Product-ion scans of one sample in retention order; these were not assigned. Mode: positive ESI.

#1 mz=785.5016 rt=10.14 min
119.0827:3 124.0876:11 125.0857:3 198.1269:3 309.2771:9 310.2794:7 339.0563:2 381.0520:3 437.2125:2 551.3218:5 552.3330:2 607.3923:2 664.4612:3 785.4989:100

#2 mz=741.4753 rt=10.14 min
132.1005:2 212.1685:2 223.0626:2 228.0874:2 244.1319:3 283.2599:3 284.2695:2 309.2684:2 310.2851:2 311.2869:3 357.1212:2 359.0247:2 738.5072:2 741.4732:100

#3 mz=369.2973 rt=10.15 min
112.0755:7 114.0903:5 168.1062:6 169.0554:5 178.1272:5 195.0965:5 267.0010:11 279.1727:4 284.0254:4 285.0092:10 323.1639:5 349.1461:5 367.2549:5 369.2964:100

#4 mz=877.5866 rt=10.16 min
132.0997:2 161.1364:1 205.0891:1 309.2792:9 310.2820:11 311.2859:4 500.8646:1 873.5453:4 874.5554:4 874.6305:2 875.5811:2 877.5854:100

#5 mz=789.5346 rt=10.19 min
96.0879:1 113.0566:1 124.0875:1 125.0729:1 133.0874:1 240.9610:1 309.2802:9 310.2831:9 311.2844:2 631.3740:1 785.5101:2 786.5115:2 787.5076:1 789.5330:100

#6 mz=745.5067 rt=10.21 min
118.0870:1 309.2778:5 310.2818:5 311.2881:2 398.2194:1 742.4949:1 743.4812:1 743.5797:1 745.5074:100

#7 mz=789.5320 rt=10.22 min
124.0842:1 186.0725:1 188.0851:1 248.2511:1 268.9815:1 309.2767:5 310.2835:6 311.2791:1 382.1492:1 495.2691:1 785.5102:1 786.5090:1 787.5024:1 789.5336:100

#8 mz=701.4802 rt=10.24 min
115.0745:1 197.2259:1 249.1895:1 283.2630:1 299.0601:1 303.0248:1 309.2787:2 310.2822:4 311.2885:2 359.0269:1 393.2046:1 419.2220:1 698.4807:1 701.4835:100

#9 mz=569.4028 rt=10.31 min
96.0743:2 188.1064:2 215.1391:3 228.0692:2 238.1089:3 282.2794:9 283.2760:11 287.1474:3 299.3076:3 310.3106:7 311.3195:10 327.3430:2 328.3474:6 569.3990:100

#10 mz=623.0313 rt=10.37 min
289.9435:7 331.9563:11 351.9602:9 393.9725:22 413.9773:13 415.9746:14 455.9881:19 457.9868:6 475.9951:25 477.9912:37 540.0077:100 541.0099:12 558.0178:34 623.0336:93

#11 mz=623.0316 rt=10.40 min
289.9437:6 290.9282:5 331.9539:14 351.9582:8 393.9702:29 413.9778:17 415.9692:15 455.9865:18 475.9923:30 477.9894:40 540.0052:100 541.0081:12 558.0145:35 623.0307:88

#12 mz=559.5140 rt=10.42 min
174.0591:3 181.1133:3 197.1158:3 216.0969:3 225.0648:3 227.1038:3 228.1267:2 237.1163:4 284.1652:2 306.1801:3 346.0957:3 410.2316:3 517.2800:3 559.5217:100

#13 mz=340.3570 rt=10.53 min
95.0814:6 115.0558:6 134.0955:32 208.1212:5 221.1300:6 225.1077:5 233.1003:5 238.0775:5 293.1815:5 294.1750:14 296.1071:7 338.2837:100 340.3581:59

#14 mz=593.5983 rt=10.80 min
309.3214:11 310.3107:100 311.3154:17 324.3109:4 327.3362:12

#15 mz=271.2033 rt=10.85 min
98.0598:10 126.0872:13 140.1028:13 167.1157:12 168.1003:40 169.0836:10 180.1341:10 207.1500:20 212.1272:7 225.1589:100 226.1435:30 227.1497:6 228.1224:7 254.2466:6

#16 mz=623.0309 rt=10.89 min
287.9468:6 289.9420:6 331.9529:8 351.9597:8 393.9695:24 413.9770:12 415.9697:13 455.9863:21 475.9909:23 477.9879:35 540.0052:100 541.0042:12 558.0149:32 623.0298:91

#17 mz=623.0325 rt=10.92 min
289.9405:9 331.9524:12 351.9597:7 353.9588:7 393.9704:23 413.9790:15 415.9729:16 455.9884:22 475.9946:25 477.9897:42 540.0070:100 541.0138:11 558.0162:32 623.0316:100

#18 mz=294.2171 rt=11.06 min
107.0501:7 125.0688:30 134.0934:9 137.0768:15 162.0926:7 191.1162:6 219.1178:7 219.1518:6 221.1639:36 237.1260:8 247.1425:11 249.1600:100 250.1571:9 294.2181:39

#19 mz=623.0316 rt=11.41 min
269.9359:7 331.9584:12 351.9616:9 353.9583:8 393.9720:22 413.9786:17 415.9731:13 455.9891:24 475.9962:17 477.9890:30 540.0069:100 541.0114:13 558.0198:30 623.0323:79

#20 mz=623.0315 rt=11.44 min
289.9455:9 331.9565:15 351.9606:11 393.9718:21 395.9725:9 413.9784:20 415.9747:14 455.9893:17 475.9933:21 477.9884:42 540.0078:100 541.0119:15 558.0153:42 623.0316:85

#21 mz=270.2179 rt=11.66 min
95.0629:6 98.0613:16 140.1048:30 167.1188:30 168.1035:41 169.0854:26 179.1158:8 207.1497:36 208.1307:6 224.1280:19 225.1586:100 226.1432:58 254.2472:8 270.2151:9

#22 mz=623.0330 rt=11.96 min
289.9416:10 331.9561:10 351.9638:11 373.9682:9 393.9731:27 413.9793:17 415.9777:12 455.9891:31 475.9921:21 477.9922:32 478.9969:11 540.0053:100 558.0178:38 623.0358:83

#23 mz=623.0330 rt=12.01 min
289.9435:15 331.9545:16 333.9554:9 351.9605:8 393.9774:14 413.9771:16 455.9910:11 475.9982:22 477.9875:38 540.0056:99 541.0113:18 558.0186:19 559.0109:8 623.0302:100

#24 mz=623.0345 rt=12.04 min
329.9567:9 331.9518:13 351.9638:11 393.9703:17 413.9856:24 415.9710:26 434.9705:9 455.9795:21 475.9955:26 477.9887:40 540.0062:100 541.0038:12 558.0125:34 623.0320:100

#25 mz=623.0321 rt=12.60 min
152.0573:10 227.2038:16 287.9597:11 289.9398:17 353.9556:11 413.9887:12 415.9771:17 455.9939:23 475.9870:15 476.0280:11 477.9910:31 540.0051:100 558.0175:17 623.0237:59

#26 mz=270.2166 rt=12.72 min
98.0611:11 126.0911:7 140.1039:16 141.0930:12 167.1151:7 168.1010:55 169.0835:23 196.1337:9 206.1215:7 207.1496:24 224.1258:9 225.1602:100 226.1447:55 270.2148:11

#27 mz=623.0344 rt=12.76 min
247.9899:15 269.9386:32 331.9521:20 353.9570:19 411.9789:13 413.9788:38 415.9815:14 457.9743:14 475.9942:26 477.9901:28 540.0059:79 541.0015:29 558.0087:43 623.0327:100

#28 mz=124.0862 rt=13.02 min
107.0614:25 124.0871:100

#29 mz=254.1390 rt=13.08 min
107.0591:32 131.0564:7 133.0756:3 137.0748:3 148.0870:22 149.0925:4 172.0848:24 173.0871:8 182.0782:5 210.1123:15 211.1145:4 212.1369:6 213.1137:13 254.1406:100

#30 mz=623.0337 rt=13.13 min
289.9443:7 331.9520:8 351.9607:8 393.9714:18 413.9777:14 415.9744:13 455.9893:17 457.9824:6 475.9939:19 477.9887:35 540.0060:95 541.0079:11 558.0145:35 623.0330:100

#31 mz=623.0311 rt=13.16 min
289.9438:7 331.9539:11 351.9604:8 393.9706:21 413.9768:14 415.9721:12 455.9862:18 457.9797:7 475.9904:22 477.9883:38 540.0048:94 541.0051:11 558.0155:30 623.0314:100

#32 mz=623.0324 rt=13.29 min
289.9430:7 331.9525:13 351.9605:10 393.9695:25 413.9760:14 415.9724:15 455.9883:21 457.9833:7 475.9941:24 477.9903:40 540.0056:100 541.0104:12 558.0158:35 623.0311:88

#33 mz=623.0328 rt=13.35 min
289.9427:7 331.9543:12 351.9594:9 393.9702:21 413.9758:13 415.9729:12 455.9870:19 457.9839:7 475.9938:23 477.9900:40 540.0059:100 541.0085:10 558.0173:30 623.0327:94

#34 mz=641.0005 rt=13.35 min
247.9289:23 271.8141:24 325.6653:26 444.2299:23 496.4409:28 498.0997:28 504.7182:25 519.0757:28 585.7585:24 602.0223:100 603.0364:33 622.0305:69 623.0317:23 624.0366:24

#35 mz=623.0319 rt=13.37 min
289.9416:7 331.9547:11 351.9614:8 393.9698:21 413.9756:14 415.9719:14 455.9861:18 457.9828:6 475.9913:20 477.9885:39 540.0047:98 541.0065:13 558.0134:33 623.0280:100

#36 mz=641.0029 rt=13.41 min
129.1002:13 136.0624:17 177.0091:14 250.9177:13 300.9193:13 333.1985:15 338.9893:16 373.9724:14 418.2439:16 464.1020:14 501.5592:18 582.0094:18 602.0212:100 622.0280:36

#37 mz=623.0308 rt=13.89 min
289.9435:7 331.9533:12 351.9589:8 393.9706:21 413.9764:14 415.9717:12 455.9874:18 457.9828:6 475.9931:20 477.9886:39 540.0054:100 541.0087:11 558.0153:32 623.0309:91

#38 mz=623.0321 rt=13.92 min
289.9431:7 331.9528:12 351.9605:8 393.9703:24 413.9760:16 415.9729:13 455.9874:20 457.9824:7 475.9944:24 477.9889:42 540.0065:100 541.0085:12 558.0167:32 623.0318:98

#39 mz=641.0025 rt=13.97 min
229.1195:15 303.9668:15 333.0645:26 393.4106:21 404.9463:16 518.0641:15 542.0084:17 572.8361:16 582.0296:27 602.0292:100 622.0345:31 631.0069:15 641.0071:28

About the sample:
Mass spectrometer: maXis
Study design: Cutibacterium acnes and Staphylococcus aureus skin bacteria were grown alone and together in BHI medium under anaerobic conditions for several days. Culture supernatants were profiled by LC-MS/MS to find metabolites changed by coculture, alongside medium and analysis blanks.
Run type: medium control
Time: day 11
Medium: BHI broth, anaerobic
Extract: methanol-water (4:1)
Study: C.acnes and S.aureus BHI coculture
Keywords: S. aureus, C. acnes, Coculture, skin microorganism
